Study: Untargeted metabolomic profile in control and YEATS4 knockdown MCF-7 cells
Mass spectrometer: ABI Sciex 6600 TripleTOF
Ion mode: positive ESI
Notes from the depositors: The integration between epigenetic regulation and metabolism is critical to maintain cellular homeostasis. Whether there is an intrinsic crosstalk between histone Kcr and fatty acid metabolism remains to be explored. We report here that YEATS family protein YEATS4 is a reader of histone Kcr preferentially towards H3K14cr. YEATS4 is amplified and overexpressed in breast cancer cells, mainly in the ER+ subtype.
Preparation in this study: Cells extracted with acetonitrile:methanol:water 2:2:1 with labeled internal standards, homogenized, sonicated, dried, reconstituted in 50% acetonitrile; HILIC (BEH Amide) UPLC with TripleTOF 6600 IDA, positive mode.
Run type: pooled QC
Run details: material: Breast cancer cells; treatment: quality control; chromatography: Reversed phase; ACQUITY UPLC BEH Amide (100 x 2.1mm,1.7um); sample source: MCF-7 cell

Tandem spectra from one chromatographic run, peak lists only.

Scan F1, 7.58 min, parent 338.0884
60.084;33 71.075;56 84.041;16 86.098;358 97.027;16 98.990;25 104.110;1000 125.000;41 126.068;16 143.937;16
155.016;65 158.953;46 166.070;33 166.961;41 181.038;16 184.080;218 184.971;391 202.990;41 217.090;16 234.987;16
240.112;33 244.050;45 258.121;77 261.001;16 262.069;16 320.076;60 338.091;53

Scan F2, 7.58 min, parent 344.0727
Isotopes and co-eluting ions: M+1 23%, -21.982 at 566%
72.086;78 72.941;78 88.044;78 97.030;78 98.985;309 104.111;195 119.883;39 124.042;156 125.008;39 127.135;39
152.036;738 153.078;39 154.867;39 169.019;117 170.046;937 175.000;78 184.083;117 197.011;78 215.025;1000 240.056;78
244.066;78 246.055;117 266.034;78 284.052;78 326.065;78 327.091;117 338.094;78 344.071;394

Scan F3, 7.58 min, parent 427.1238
72.083;38 86.098;124 104.111;61 130.053;11 177.040;13 184.080;18 184.975;19 198.094;31 200.942;13 231.053;20
244.048;1000 288.072;13 298.070;13 306.006;11 338.034;13 347.044;11 350.035;206 368.043;172 409.119;99 427.121;53

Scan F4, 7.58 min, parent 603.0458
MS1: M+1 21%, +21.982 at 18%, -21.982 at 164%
200.939;32 227.076;14 244.050;68 249.053;28 296.970;38 314.975;19 329.023;48 347.039;32 368.051;14 384.001;24
427.011;1000

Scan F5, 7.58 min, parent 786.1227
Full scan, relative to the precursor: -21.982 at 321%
113.096;20 184.080;1000 197.987;10 200.946;10 203.144;10 206.063;51 210.227;10 262.112;10 262.276;10 268.117;10
271.918;10 285.352;10 286.029;10 287.833;10 291.164;10 296.960;20 348.097;20 382.098;20 384.902;20 423.016;20
427.020;51 505.353;20 530.108;61 601.370;20 610.082;69 732.972;20 752.331;20 786.115;86

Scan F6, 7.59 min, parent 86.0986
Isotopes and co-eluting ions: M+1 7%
41.039;73 42.037;147 43.043;73 44.014;63 44.971;63 46.968;63 47.900;63 50.035;73 51.047;63 51.994;63
53.940;63 54.968;73 56.050;1000 57.896;63 58.062;63 58.895;73 59.073;63 59.942;73 62.908;63 63.070;73
63.997;73 65.040;63 68.052;63 68.908;63 69.063;63 69.880;63 71.077;147 75.098;73

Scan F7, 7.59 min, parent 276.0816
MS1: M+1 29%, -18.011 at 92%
56.050;373 77.032;93 84.048;1000 85.032;280 94.036;187 95.935;93 102.056;551 111.013;93 113.028;93 128.032;93
129.033;93 130.090;187 134.094;93 136.936;373 138.023;280 139.008;93 142.051;93 148.121;187 150.907;93 152.042;280
152.836;93 152.968;93 156.041;280 160.903;93 166.054;187 194.056;187 212.065;187 234.916;187

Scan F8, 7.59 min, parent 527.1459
146.986;94 184.078;11 206.063;1000

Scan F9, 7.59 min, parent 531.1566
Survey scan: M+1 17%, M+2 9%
86.099;23 184.080;1000 206.061;28

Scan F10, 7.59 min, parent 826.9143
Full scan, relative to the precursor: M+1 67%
70.068;112 80.088;75 147.085;75 184.080;821 235.108;75 309.034;37 309.264;37 310.784;37 311.825;37 312.267;37
314.900;37 318.231;37 318.785;75 326.395;37 329.801;37 401.192;75 420.239;75 475.816;75 517.362;75 620.352;75
671.176;75 676.093;75 686.124;75 748.370;75 760.906;75 779.988;75 806.435;112 826.918;1000

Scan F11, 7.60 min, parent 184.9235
45.035;62 46.039;37 56.050;11 57.053;20 59.072;12 60.083;60 61.086;65 71.075;62 72.079;200 80.976;37
86.100;21 87.103;1000 98.988;577 99.995;12 105.114;64 125.005;571 126.008;393 167.074;42

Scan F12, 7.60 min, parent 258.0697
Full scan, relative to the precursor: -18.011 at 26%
45.035;14 46.038;14 56.051;14 57.055;27 59.070;14 59.905;14 60.083;86 61.086;41 67.020;14 70.068;14
71.079;41 72.076;156 80.982;27 84.046;41 86.100;92 87.102;865 98.986;863 99.991;41 104.110;378 105.111;68
111.015;27 125.005;1000 126.006;230 166.067;54 167.074;54 176.047;27 184.082;68 185.088;68

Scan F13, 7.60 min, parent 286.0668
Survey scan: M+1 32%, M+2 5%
56.054;68 56.979;58 84.045;204 86.098;612 104.108;204 107.973;68 124.977;68 128.034;68 130.050;68 139.006;136
150.060;68 158.957;136 166.074;68 166.945;68 176.045;204 184.083;204 184.973;204 187.109;68 194.054;272 195.997;68
206.061;136 209.009;1000 212.059;68 227.021;204 237.807;68 267.124;68 268.089;136 282.943;68

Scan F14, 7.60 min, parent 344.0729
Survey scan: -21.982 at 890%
86.100;34 89.063;68 97.034;34 98.986;394 104.112;68 111.083;34 115.055;34 120.009;34 124.039;136 127.902;34
151.180;34 152.038;452 162.956;34 169.017;68 170.044;675 174.995;68 177.025;34 186.962;34 195.769;34 197.013;102
198.050;68 199.003;34 209.015;34 215.027;1000 240.056;102 246.061;68 284.060;102 327.096;68

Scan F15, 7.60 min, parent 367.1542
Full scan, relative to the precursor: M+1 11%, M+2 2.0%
86.099;37 104.111;139 125.004;18 184.080;1000

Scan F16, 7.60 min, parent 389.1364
60.082;17 86.098;50 104.110;178 122.075;14 125.005;30 146.984;29 152.061;21 184.080;1000 198.098;12 206.063;88
268.055;12

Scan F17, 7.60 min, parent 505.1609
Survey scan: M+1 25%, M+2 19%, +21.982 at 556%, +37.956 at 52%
86.100;40 125.005;15 184.080;1000 206.065;24 428.011;15

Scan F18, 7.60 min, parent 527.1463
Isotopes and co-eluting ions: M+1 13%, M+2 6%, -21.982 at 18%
86.099;13 146.984;85 184.083;42 206.063;1000

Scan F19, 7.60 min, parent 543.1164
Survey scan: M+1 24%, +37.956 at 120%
70.069;18 104.114;74 119.007;18 146.986;92 162.965;55 184.085;55 188.163;18 203.966;18 206.065;1000 207.109;18
222.038;789 222.753;18 229.160;18 285.886;18 291.064;18 300.253;18 347.036;18 349.087;18 351.072;18 360.034;18
369.088;55 414.054;18 427.787;18 429.055;18 434.378;18 435.665;18 439.101;18 543.117;74

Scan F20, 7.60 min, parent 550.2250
86.102;12 104.110;345 146.988;12 171.075;12 177.040;48 181.059;12 184.078;165 206.059;24 207.071;12 211.082;24
221.059;12 222.040;36 231.047;48 235.020;12 243.059;36 245.068;24 257.081;24 261.283;12 265.282;12 269.188;12
271.043;12 275.027;24 306.084;24 340.927;24 367.154;1000 413.137;24 421.110;60 475.130;36

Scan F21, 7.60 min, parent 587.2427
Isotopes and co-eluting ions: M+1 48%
48.955;25 70.067;25 79.888;25 104.110;50 146.988;25 162.139;25 177.042;25 179.867;25 180.094;1000 184.076;75
190.009;25 206.067;125 231.036;25 233.008;25 238.825;25 288.213;25 289.163;25 290.041;25 306.043;25 318.070;25
367.152;264 377.824;25 396.819;25 398.795;25 405.103;50 489.092;75 550.122;50 551.099;75

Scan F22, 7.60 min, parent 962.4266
91.053;47 180.097;187 184.082;47 195.032;47 204.090;94 206.065;94 223.005;47 301.194;47 343.957;47 344.178;47
367.162;47 375.694;47 399.163;47 435.234;47 435.680;47 489.049;47 528.194;47 543.088;47 554.859;47 606.627;40
607.215;40 609.219;40 612.334;40 721.564;47 800.369;94 804.589;47 903.499;47 962.438;1000

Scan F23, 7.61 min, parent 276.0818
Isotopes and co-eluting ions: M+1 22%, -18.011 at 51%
56.053;200 67.020;200 84.047;1000 102.061;400 111.013;200 121.890;200 128.039;200 129.020;400 136.938;600 138.025;400
152.038;400 156.036;200 164.971;200 166.056;400 174.135;171 176.047;200 177.141;171 179.935;171 180.152;171 180.788;171
181.015;171 181.996;171 182.994;171 198.888;200 212.065;200 242.129;200 249.086;200 258.871;200

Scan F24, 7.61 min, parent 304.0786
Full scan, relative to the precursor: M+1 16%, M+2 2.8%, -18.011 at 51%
56.053;39 60.084;58 67.017;19 71.075;29 84.045;81 85.029;29 86.100;349 98.985;19 102.055;19 104.110;29
125.005;209 129.020;19 138.020;29 146.986;361 152.042;29 156.031;49 166.063;49 174.046;19 176.037;29 180.035;19
184.078;1000 194.050;171 206.063;207 212.065;130 222.051;19 240.058;19

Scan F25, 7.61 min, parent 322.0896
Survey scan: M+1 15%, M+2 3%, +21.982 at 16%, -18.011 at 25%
56.050;83 68.998;11 84.047;636 85.029;137 102.056;202 111.012;25 128.039;26 129.022;61 130.055;285 138.022;77
150.060;13 152.040;43 156.034;194 166.056;239 174.048;79 176.041;118 180.037;65 184.064;81 194.052;1000 198.045;24
204.036;14 212.063;925 222.049;136 226.045;21 230.076;14 240.060;131 258.069;31

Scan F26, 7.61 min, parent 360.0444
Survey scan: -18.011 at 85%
56.051;63 84.048;398 85.032;105 86.100;42 102.059;246 104.111;42 124.017;42 124.878;42 128.042;42 129.017;42
130.055;245 138.027;63 140.005;42 152.038;42 156.038;123 166.054;161 167.996;63 174.048;42 176.039;114 180.041;42
184.070;63 194.054;1000 212.063;503 222.049;105 226.054;42 240.067;105 258.071;63 301.001;84

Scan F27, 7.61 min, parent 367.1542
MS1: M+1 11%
86.099;43 104.111;173 125.004;19 184.080;1000

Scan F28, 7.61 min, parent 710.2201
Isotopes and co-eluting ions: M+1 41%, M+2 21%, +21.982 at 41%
86.100;31 104.111;137 125.004;31 184.082;1000 389.138;125

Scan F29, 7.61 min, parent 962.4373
186.089;142 204.097;426 204.953;142 206.059;142 206.784;142 232.834;142 267.032;142 315.122;142 321.370;142 330.348;142
339.131;142 358.188;142 364.912;142 366.150;142 367.160;284 368.103;142 381.143;142 389.138;1000 391.009;142 404.487;142
420.176;142 420.900;142 428.779;142 435.222;567 528.233;709 800.389;426 829.235;284 864.165;284

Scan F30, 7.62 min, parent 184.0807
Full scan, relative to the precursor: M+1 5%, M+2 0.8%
45.035;142 56.051;24 58.067;12 60.083;138 71.075;325 80.976;27 86.099;899 98.987;708 104.111;71 125.005;1000
166.068;41 184.081;33

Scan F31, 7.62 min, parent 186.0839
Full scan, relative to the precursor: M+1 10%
45.035;49 47.039;15 56.052;25 58.066;14 60.083;89 71.075;294 80.976;22 82.980;11 86.099;1000 88.106;76
98.987;434 100.990;215 104.109;53 106.115;11 125.003;486 126.008;54 127.008;365 166.068;22 168.074;18 184.079;16
186.083;21

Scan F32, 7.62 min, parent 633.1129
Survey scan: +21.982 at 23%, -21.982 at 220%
71.073;44 86.098;129 88.104;29 100.991;88 104.114;29 126.011;29 127.007;100 146.989;15 148.031;15 152.164;15
155.192;15 167.044;15 168.061;15 175.121;15 184.077;1000 185.082;15 186.087;15 188.810;15 191.021;15 196.160;15
206.060;58 232.103;29 286.033;90 374.411;29 389.151;29 449.117;29 527.609;29 572.129;99

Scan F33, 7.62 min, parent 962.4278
155.065;22 166.210;22 184.081;44 204.100;33 366.163;22 367.151;55 386.898;22 399.207;22 435.219;44 442.961;11
480.684;11 483.232;11 501.052;11 504.364;11 509.420;11 516.480;11 517.765;11 517.995;11 520.397;11 521.959;11
524.299;11 524.714;11 528.200;59 680.645;22 793.967;22 800.384;33 864.213;22 962.433;1000

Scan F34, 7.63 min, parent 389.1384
60.083;13 84.082;31 86.098;129 101.063;10 104.111;296 110.061;15 111.047;10 122.075;109 128.073;53 129.063;15
130.088;61 146.984;356 147.117;15 152.059;172 180.105;13 184.077;19 206.062;1000 225.131;113 250.038;13 255.146;25
268.047;27 273.152;51 371.136;29

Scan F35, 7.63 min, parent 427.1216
71.075;10 72.082;40 86.098;120 104.109;48 184.977;22 198.096;24 244.050;1000 350.035;180 368.046;191 409.110;81
427.121;34

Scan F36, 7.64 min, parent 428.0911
97.031;18 136.066;1000 232.088;10 244.048;22 245.050;39 348.084;102

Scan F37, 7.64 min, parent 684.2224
69.936;68 70.067;102 85.029;68 86.099;68 93.102;68 104.117;68 112.108;68 131.925;68 136.066;1000 163.060;102
177.848;68 184.081;205 207.042;68 221.092;137 227.010;68 244.050;68 245.050;102 281.064;68 321.722;68 325.124;171
325.380;68 341.035;171 345.318;68 348.081;171 351.043;68 355.086;298 429.104;488 543.113;102

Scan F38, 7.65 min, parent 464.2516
84.084;174 126.066;261 129.111;174 142.036;174 148.068;87 155.096;87 157.105;87 168.074;87 173.018;87 176.967;87
184.091;261 186.062;87 188.109;87 191.115;87 201.128;87 201.760;87 204.096;261 208.119;174 226.126;349 244.134;174
261.169;1000 301.294;174 341.041;174 343.039;174 344.209;174 356.196;174 431.095;174 446.244;174

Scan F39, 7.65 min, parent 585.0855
104.108;195 170.053;78 177.034;156 184.080;156 206.063;156 211.025;269 212.030;117 231.057;156 235.030;195 277.061;117
278.063;156 280.061;156 305.040;398 306.040;435 355.086;156 356.090;117 380.087;156 381.074;548 389.140;363 410.091;117
435.093;156 455.114;506 456.113;910 487.105;437 509.116;195 510.128;1000 522.120;117 567.152;117

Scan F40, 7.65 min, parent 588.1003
86.100;26 103.852;26 105.111;26 176.939;13 178.858;13 180.093;13 184.080;1000 184.921;13 188.075;13 189.947;13
192.113;13 205.045;26 214.862;13 216.112;13 222.040;26 231.059;13 312.225;26 389.135;26 405.112;26 449.498;26
456.122;26 458.108;26 487.130;26 509.103;26 510.144;26 513.126;26 570.164;26 579.278;26

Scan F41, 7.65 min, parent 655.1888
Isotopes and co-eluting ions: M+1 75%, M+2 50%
61.901;175 184.081;1000 189.098;175 190.040;175 199.090;175 201.122;88 203.801;88 206.061;263 211.035;175 231.051;175
239.799;175 241.087;175 308.015;588 309.024;175 316.118;175 322.065;175 334.293;175 355.094;175 376.078;175 451.117;437
464.728;175 517.723;175 526.164;681 550.570;175 560.255;175 577.412;175 580.161;519 637.203;175

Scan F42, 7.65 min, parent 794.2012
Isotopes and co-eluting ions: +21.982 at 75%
104.110;97 117.118;39 184.080;138 297.301;39 367.154;1000 368.154;59 388.005;39 389.140;59 394.872;39 420.980;20
422.241;20 424.236;20 424.772;20 424.954;20 425.693;20 426.024;20 430.217;20 433.450;20 438.827;20 441.285;20
443.150;20 447.127;20 447.492;20 451.043;20 451.422;20 703.844;39 749.408;39 750.343;39

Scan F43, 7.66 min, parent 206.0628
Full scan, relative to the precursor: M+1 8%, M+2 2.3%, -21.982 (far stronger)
56.050;35 70.069;28 71.074;288 82.999;14 86.100;1000 96.979;14 104.111;28 111.013;14 124.026;14 146.986;216
150.076;14 154.970;14 175.007;14 189.078;14

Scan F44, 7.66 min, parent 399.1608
56.051;45 61.013;33 69.035;33 74.062;45 86.100;22 97.030;433 102.059;323 127.023;22 136.065;637 145.036;22
152.074;11 153.072;11 154.844;11 163.047;33 184.083;33 186.083;22 227.234;22 232.086;22 244.052;61 250.103;1000
264.104;33 265.046;22 273.784;22 298.104;69 342.032;22 373.783;22 387.058;22 388.253;22

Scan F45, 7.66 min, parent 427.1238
72.082;35 86.099;115 104.111;43 184.074;10 184.978;16 198.092;26 200.940;13 244.050;1000 338.031;12 350.035;193
368.045;206 409.112;104 427.129;43

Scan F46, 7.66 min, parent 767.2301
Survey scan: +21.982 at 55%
86.100;37 104.109;12 124.018;12 125.005;18 136.072;12 184.079;1000 184.973;12 244.050;143 350.040;51 367.148;12
368.048;49 409.095;18 427.126;12 472.779;12 602.372;12 669.228;12 679.381;12 723.372;18

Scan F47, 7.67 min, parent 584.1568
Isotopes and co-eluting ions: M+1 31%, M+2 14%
170.055;60 177.038;130 204.038;77 211.028;314 227.073;67 231.050;292 235.030;242 245.081;39 261.062;51 265.044;63
277.063;191 279.076;92 280.061;39 305.037;817 340.073;49 352.081;68 355.090;198 362.063;84 380.072;517 406.085;77
434.087;133 437.100;80 446.086;57 455.108;982 464.095;43 509.125;1000 566.141;57 584.158;670

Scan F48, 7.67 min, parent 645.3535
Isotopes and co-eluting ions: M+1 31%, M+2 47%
72.083;644 86.098;149 184.079;218 222.042;149 233.123;675 277.056;112 305.035;207 367.153;149 387.055;149 434.085;112
455.117;245 464.767;149 470.313;149 472.754;149 509.115;335 515.299;112 516.112;149 520.291;149 529.302;1000 529.813;186
547.076;112 564.841;298 569.838;112 578.831;708 579.335;250 584.145;303 636.358;149 645.352;974

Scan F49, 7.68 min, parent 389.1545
71.089;19 82.066;19 84.083;54 86.098;131 104.108;273 110.063;12 111.046;12 118.872;12 122.073;45 126.058;12
128.073;143 129.061;31 130.090;52 144.070;19 146.088;12 146.988;412 147.122;19 148.080;12 152.055;188 164.115;12
170.069;12 206.065;1000 225.131;187 255.142;31 268.054;36 273.159;56 371.134;19 389.149;40

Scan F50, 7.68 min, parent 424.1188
84.047;56 114.002;25 129.069;29 130.053;72 144.016;26 156.018;123 162.026;60 174.027;101 175.013;31 181.064;23
186.028;38 190.024;36 192.039;827 213.042;34 214.024;412 231.053;47 232.034;94 241.036;116 259.050;1000 260.032;207
277.059;146 278.042;25 295.072;101 297.066;43 303.077;21 331.071;26 349.079;170 407.088;18

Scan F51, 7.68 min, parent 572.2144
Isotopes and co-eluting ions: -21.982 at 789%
70.063;42 84.050;42 86.100;63 104.110;170 146.978;42 156.016;84 158.042;42 162.026;63 174.033;63 184.080;1000
186.028;42 192.035;336 206.057;122 214.024;126 231.057;42 232.032;63 241.034;84 259.045;389 260.037;84 267.100;42
271.086;42 277.054;63 295.072;149 305.151;105 321.082;42 349.089;105 360.156;63 389.135;598
